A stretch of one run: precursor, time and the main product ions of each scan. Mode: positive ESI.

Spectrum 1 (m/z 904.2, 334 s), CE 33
(603.7,61), (605.7,73), (627.6,66), (629.6,100), (630.6,53), (681.7,92), (817.6,81), (843.8,97), (867.8,74), (885.7,64)

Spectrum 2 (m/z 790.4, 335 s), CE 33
(491.5,5), (511.6,6), (519.5,13), (520.6,4), (603.7,73), (604.6,29), (605.7,100), (614.7,3)

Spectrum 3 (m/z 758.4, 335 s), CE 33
(249.0,9), (265.1,10), (281.1,100), (282.1,12), (298.8,31), (341.1,20), (355.1,9), (415.2,13), (429.1,28), (503.0,37)

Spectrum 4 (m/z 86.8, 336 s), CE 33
(54.9,1), (68.9,1), (86.8,100)

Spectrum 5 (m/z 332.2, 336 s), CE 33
(199.0,4), (243.3,4), (245.2,4), (269.1,5), (281.4,5), (299.3,5), (302.9,4), (313.3,24), (314.4,15), (315.2,100)

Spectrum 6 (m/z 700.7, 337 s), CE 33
(269.2,4), (357.4,36), (358.5,4), (375.2,5), (429.3,55), (430.5,10), (681.4,19), (682.8,25), (683.6,100)

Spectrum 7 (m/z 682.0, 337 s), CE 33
(347.0,10), (405.3,13), (519.5,100), (520.6,36), (614.4,15), (646.5,11), (649.6,15), (662.6,10), (663.5,28), (664.6,21)

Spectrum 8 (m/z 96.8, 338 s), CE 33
(95.9,100), (97.0,16)

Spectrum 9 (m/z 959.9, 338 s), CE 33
(519.4,7), (681.5,100), (682.5,30), (797.7,6)

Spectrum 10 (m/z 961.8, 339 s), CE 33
(519.5,5), (681.5,100), (682.5,36), (683.6,8), (797.8,5)

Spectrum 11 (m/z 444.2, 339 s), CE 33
(166.8,6), (261.4,33), (373.5,7), (377.3,7), (382.6,9), (385.5,16), (399.6,8), (415.6,6), (425.5,24), (427.2,100)

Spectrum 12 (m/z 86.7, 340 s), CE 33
(55.0,1), (79.0,1), (86.9,100)

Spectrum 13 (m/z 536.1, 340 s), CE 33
(281.1,94), (298.8,35), (415.2,5), (503.1,71), (518.9,100)

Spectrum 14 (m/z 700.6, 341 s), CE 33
(357.4,26), (358.4,3), (375.1,4), (429.3,56), (430.3,9), (669.7,6), (681.4,10), (682.8,24), (683.5,100)

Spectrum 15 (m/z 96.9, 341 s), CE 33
(69.0,1), (81.1,1), (96.8,100)

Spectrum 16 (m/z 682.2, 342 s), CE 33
(369.0,28), (519.6,82), (622.8,24), (646.6,27), (647.7,17), (650.1,19), (663.9,27), (664.7,100), (665.5,48), (667.7,23)

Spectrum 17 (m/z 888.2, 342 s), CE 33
(283.1,24), (595.6,6), (604.6,7), (626.9,10), (627.8,14), (801.8,13), (851.3,9), (851.9,100), (852.9,30), (869.6,8)

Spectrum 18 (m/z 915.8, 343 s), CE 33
(497.5,6), (659.6,100), (660.6,25), (753.8,5), (879.2,4), (879.9,32)

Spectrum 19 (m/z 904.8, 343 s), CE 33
(603.6,12), (605.6,17), (627.7,13), (629.7,14), (631.7,15), (842.9,14), (843.8,100), (844.8,29), (845.9,11), (885.8,15)

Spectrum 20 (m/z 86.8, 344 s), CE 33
(86.0,8), (86.9,100)

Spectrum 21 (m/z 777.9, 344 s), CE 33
(495.5,11), (497.5,69), (498.5,13), (521.5,100), (522.5,25), (523.6,5), (591.7,3)

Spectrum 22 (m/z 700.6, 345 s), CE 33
(357.4,16), (375.3,4), (429.4,33), (430.4,7), (681.3,6), (683.0,27), (683.6,100)

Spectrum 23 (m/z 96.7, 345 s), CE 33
(95.9,100), (97.1,15)

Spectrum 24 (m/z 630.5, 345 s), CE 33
(333.4,6), (335.3,20), (337.4,7), (521.5,3), (595.7,20), (613.6,100)

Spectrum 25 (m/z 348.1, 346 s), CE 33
(331.1,100)

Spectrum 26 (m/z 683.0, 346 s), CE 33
(367.4,17), (369.4,60), (413.3,100), (431.0,22), (615.6,16), (647.3,43), (649.6,27), (664.5,37), (665.8,33), (667.5,22)

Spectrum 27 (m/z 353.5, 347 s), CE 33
(152.2,19), (171.0,15), (213.1,14), (216.8,33), (227.0,20), (228.3,16), (285.2,20), (295.2,23), (300.3,14), (335.5,100)

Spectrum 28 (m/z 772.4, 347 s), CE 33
(263.1,4), (313.4,100), (337.4,49), (493.5,36), (494.6,8), (519.4,26), (575.6,59), (592.6,8), (593.6,37), (737.5,7)

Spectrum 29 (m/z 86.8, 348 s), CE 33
(55.0,1), (57.0,1), (69.0,1), (86.8,100)

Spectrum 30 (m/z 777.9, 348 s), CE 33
(497.5,50), (498.4,11), (521.5,100), (522.5,20), (591.6,3), (595.5,5), (719.7,12)

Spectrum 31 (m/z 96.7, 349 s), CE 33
(96.0,100), (96.9,17)

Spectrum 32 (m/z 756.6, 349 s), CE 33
(478.6,25), (482.3,29), (496.3,100), (500.5,57), (509.6,46), (574.0,34), (588.4,15), (720.6,17), (737.7,30), (740.0,37)

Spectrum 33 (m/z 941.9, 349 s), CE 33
(405.3,3), (497.4,7), (523.5,6), (659.6,95), (660.7,27), (685.6,100), (686.7,29), (779.7,11), (780.8,5)

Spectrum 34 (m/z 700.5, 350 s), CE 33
(269.3,6), (357.3,57), (358.5,9), (374.9,7), (429.4,100), (430.5,24), (537.6,7), (681.5,29), (682.5,11), (683.6,35)

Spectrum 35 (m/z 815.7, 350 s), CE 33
(519.4,100), (520.5,36), (521.5,10), (535.4,51), (536.5,16), (606.5,10), (629.1,7), (726.7,15), (797.1,6), (797.8,51)

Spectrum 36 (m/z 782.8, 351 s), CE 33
(502.5,27), (519.4,12), (520.6,17), (523.6,19), (524.6,12), (597.8,23), (721.0,39), (721.7,100), (722.7,13), (765.1,11)

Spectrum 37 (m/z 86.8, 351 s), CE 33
(86.1,10), (87.0,100)

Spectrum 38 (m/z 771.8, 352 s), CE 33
(491.4,20), (493.5,100), (494.5,22), (519.5,48), (520.5,12), (521.6,8), (573.5,6), (591.6,7)

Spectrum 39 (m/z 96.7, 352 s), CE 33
(68.9,1), (96.8,100)

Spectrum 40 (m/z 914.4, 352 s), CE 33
(595.7,4), (597.7,5), (657.6,5), (659.6,6), (854.6,5), (856.9,7), (877.9,100), (878.9,77), (879.8,5), (896.0,5)

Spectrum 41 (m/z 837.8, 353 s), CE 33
(654.8,7), (655.9,4), (778.7,100), (779.8,33)

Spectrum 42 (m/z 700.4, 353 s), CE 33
(269.1,7), (357.2,46), (358.5,5), (374.7,5), (375.3,10), (429.3,100), (430.5,14), (681.5,30), (682.9,22), (683.5,65)

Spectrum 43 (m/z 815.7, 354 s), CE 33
(519.5,19), (521.5,4), (535.4,14), (536.5,6), (717.0,4), (726.7,5), (727.6,8), (738.9,6), (793.6,4), (797.7,100)

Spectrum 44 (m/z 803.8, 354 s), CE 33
(521.5,100), (522.5,23), (523.5,98), (524.6,22), (621.6,4), (745.6,8)

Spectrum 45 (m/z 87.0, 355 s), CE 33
(85.9,7), (86.9,100)

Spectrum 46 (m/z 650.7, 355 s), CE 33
(632.6,100)

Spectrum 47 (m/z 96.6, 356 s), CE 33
(95.9,100), (96.9,26)

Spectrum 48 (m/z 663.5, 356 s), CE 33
(295.2,4), (369.5,4), (495.4,9), (551.5,58), (607.5,100)

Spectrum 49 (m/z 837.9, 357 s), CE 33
(654.9,8), (656.0,4), (778.8,100), (779.8,40)

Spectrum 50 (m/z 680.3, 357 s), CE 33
(423.4,8), (491.6,9), (505.5,8), (663.5,100)

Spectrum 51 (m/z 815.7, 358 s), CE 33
(519.5,16), (520.4,4), (537.6,14), (538.5,3), (606.8,7), (628.9,4), (629.9,3), (726.7,5), (738.9,8), (797.7,100)

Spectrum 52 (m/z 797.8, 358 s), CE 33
(519.5,100), (520.5,22)

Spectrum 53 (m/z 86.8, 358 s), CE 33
(86.0,6), (86.9,100)

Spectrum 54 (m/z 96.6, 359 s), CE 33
(96.0,100), (96.9,25)

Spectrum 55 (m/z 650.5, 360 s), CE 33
(632.6,100)

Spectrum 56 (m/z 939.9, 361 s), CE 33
(497.5,4), (521.6,7), (659.6,65), (660.6,17), (683.6,100), (684.6,30), (777.8,10), (778.9,5), (903.8,4)

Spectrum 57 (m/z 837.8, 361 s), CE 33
(654.8,8), (778.7,100), (779.8,28)

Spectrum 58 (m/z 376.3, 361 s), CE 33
(359.2,100)

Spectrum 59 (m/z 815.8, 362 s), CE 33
(520.6,4), (521.6,16), (535.3,21), (629.8,5), (633.1,6), (726.2,4), (727.1,4), (738.6,18), (779.5,5), (797.6,100)

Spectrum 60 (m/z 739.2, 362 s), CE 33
(482.4,60), (483.4,100), (484.4,21), (493.4,10), (511.4,11), (557.6,33), (575.0,11), (575.8,29), (719.8,37), (720.8,18)

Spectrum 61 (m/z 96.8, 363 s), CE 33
(95.8,100), (96.9,23)

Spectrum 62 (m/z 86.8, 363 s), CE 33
(86.0,8), (86.9,100)

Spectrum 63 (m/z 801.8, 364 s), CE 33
(519.5,4), (521.4,100), (522.5,23), (523.4,3)

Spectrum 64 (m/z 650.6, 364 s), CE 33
(632.7,100)

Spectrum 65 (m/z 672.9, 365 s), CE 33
(303.2,46), (305.3,27), (368.9,18), (369.5,100), (370.5,38), (383.4,14), (465.7,13), (636.9,15), (654.7,63), (656.0,39)

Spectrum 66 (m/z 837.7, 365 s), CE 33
(654.8,8), (655.8,4), (778.8,100), (779.8,31)

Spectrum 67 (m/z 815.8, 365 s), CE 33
(519.5,22), (520.5,17), (535.6,20), (536.5,10), (629.7,9), (726.5,8), (727.7,9), (738.8,11), (796.8,10), (797.8,100)

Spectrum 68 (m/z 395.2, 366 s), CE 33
(153.0,100), (264.4,6), (265.0,19)

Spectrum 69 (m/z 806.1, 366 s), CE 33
(519.5,20), (520.6,69), (521.5,71), (522.5,88), (523.7,41), (524.5,100), (525.6,83), (526.5,80), (783.0,24), (787.5,28)

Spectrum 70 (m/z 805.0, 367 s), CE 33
(519.5,72), (520.6,100), (521.5,86), (522.6,23), (523.8,78), (524.7,46), (525.7,63), (606.9,35), (759.4,21), (787.3,24)

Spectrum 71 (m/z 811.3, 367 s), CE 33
(417.4,100)

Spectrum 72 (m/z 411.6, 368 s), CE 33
(333.3,29), (352.3,30), (354.5,60), (369.2,31), (379.4,100), (392.4,67), (393.4,88), (394.5,37), (395.4,52), (396.3,45)

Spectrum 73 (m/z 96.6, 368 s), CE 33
(68.9,2), (96.9,100)

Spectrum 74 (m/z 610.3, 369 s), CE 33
(261.3,15), (313.4,49), (314.4,17), (335.3,53), (336.3,18), (355.2,69), (573.7,43), (574.7,34), (591.4,100), (592.4,74)

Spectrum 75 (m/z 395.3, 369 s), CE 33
(152.0,3), (153.0,100), (264.3,5), (265.0,24)

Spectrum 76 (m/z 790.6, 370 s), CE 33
(521.6,5), (603.8,27), (604.9,35), (605.8,100)

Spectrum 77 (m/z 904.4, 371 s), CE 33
(603.7,97), (604.6,50), (605.6,72), (625.6,100), (626.6,71), (629.6,74), (631.6,42), (867.8,92), (868.9,56), (885.6,88)

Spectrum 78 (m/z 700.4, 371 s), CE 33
(331.2,6), (357.5,47), (358.5,7), (375.1,9), (429.4,100), (430.5,17), (680.6,7), (681.5,38), (682.8,21), (683.5,60)

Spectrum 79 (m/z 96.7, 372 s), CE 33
(95.8,100), (96.9,43)

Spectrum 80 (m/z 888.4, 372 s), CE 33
(283.0,16), (593.6,11), (595.7,9), (626.8,9), (627.8,14), (851.8,100), (852.8,77), (869.1,12), (869.9,17), (870.7,9)

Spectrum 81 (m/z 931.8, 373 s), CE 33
(491.5,5), (653.5,100), (654.6,25), (681.6,44), (682.6,13), (769.8,5)

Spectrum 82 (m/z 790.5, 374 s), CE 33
(603.6,38), (604.7,18), (605.7,100)

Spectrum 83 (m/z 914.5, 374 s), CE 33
(575.6,4), (877.7,100), (878.8,41), (879.9,5), (894.7,3), (895.7,5)

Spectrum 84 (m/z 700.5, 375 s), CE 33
(269.2,5), (357.3,43), (358.5,6), (375.1,11), (429.4,100), (430.5,12), (447.3,4), (681.4,36), (682.8,26), (683.6,39)

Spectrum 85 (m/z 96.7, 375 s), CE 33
(95.8,100), (97.0,61)

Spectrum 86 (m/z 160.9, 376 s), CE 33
(128.9,100), (142.9,3)

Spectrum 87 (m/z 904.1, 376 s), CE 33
(601.7,31), (602.7,35), (603.7,60), (604.6,33), (605.6,26), (625.6,100), (867.8,59), (868.9,29), (884.9,57), (885.8,45)

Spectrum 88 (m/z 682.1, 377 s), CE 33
(262.4,100), (263.4,51), (500.7,81), (501.7,34), (502.7,20), (519.1,22), (633.0,16), (646.9,24), (663.8,100), (664.8,87)

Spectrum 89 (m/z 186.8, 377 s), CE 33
(87.9,4), (123.0,5), (151.0,9), (154.0,15), (155.1,28), (168.3,38), (169.0,100), (170.1,10), (187.1,4)

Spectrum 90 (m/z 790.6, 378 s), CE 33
(603.8,38), (604.9,30), (605.8,100)

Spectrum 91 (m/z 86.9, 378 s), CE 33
(55.0,1), (57.0,1), (58.9,1), (69.1,1), (72.0,1), (86.9,100)

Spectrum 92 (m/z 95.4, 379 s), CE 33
(94.1,9), (95.0,100)

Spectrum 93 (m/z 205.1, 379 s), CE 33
(149.1,4), (169.0,10), (170.0,36), (173.0,4), (186.2,71), (187.1,100), (188.1,4)

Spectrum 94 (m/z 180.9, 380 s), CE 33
(132.0,4), (133.0,64), (134.1,100), (135.1,21), (147.9,6), (148.8,58), (162.0,8), (162.9,44)

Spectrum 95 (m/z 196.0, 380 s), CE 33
(163.0,8), (163.8,100), (182.0,4)

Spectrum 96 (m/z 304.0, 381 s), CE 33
(199.1,22), (270.9,6), (272.0,4), (286.1,8), (286.9,100)

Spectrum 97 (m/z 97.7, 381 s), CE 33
(55.0,1), (69.0,2), (98.0,100)

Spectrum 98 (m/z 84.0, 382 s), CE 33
(83.9,100)

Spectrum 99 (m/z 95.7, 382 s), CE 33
(94.8,100), (95.9,92)

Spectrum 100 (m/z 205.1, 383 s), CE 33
(168.9,10), (169.9,31), (186.0,57), (187.1,100), (187.9,6)

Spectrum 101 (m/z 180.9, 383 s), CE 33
(132.1,5), (133.0,62), (134.0,100), (134.9,21), (148.1,4), (149.0,16), (162.2,12), (162.9,35)

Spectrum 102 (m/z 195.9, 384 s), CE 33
(163.9,100), (181.7,3)

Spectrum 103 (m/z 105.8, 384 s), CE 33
(59.9,6), (73.0,5), (78.0,1), (86.8,5), (87.8,16), (88.9,7), (105.9,100)

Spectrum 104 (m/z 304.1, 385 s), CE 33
(199.1,19), (286.8,100)

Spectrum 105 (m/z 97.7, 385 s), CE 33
(55.0,1), (68.9,1), (97.9,100)

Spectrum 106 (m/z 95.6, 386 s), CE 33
(94.9,100), (95.9,88)

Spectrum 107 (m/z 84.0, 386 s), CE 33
(83.9,100)

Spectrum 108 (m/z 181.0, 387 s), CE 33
(132.0,3), (132.9,60), (134.0,100), (135.0,26), (136.0,3), (148.9,9), (162.1,8), (162.9,38), (164.0,4)

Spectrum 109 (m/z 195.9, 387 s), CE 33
(163.9,100), (181.6,4)

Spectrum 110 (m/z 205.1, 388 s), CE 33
(148.9,3), (169.0,12), (170.0,28), (186.1,55), (187.0,100), (187.9,7)

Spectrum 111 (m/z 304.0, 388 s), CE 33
(199.0,24), (271.9,3), (286.3,15), (286.9,100)

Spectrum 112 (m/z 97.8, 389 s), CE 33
(68.8,1), (69.9,1), (97.9,100)

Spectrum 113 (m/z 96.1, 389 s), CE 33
(78.9,1), (95.9,100)

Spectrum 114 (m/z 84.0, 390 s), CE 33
(54.9,1), (83.9,100)

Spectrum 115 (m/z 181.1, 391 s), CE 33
(132.0,4), (133.0,61), (134.0,100), (135.0,23), (149.0,10), (162.1,7), (163.1,34), (164.0,4)

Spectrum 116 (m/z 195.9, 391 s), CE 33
(163.3,8), (163.9,100), (181.7,5)

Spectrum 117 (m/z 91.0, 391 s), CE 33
(89.9,100), (90.8,16)

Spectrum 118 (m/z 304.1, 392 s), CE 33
(199.1,25), (286.1,14), (286.9,100)

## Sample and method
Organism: Nicotiana tabacum
Strain: White Burley
Material: leaf
Method: LC-MS positive ion mode, Thermo LTQ
Title: M-CMV infected Nicotiana tabacum
Accession: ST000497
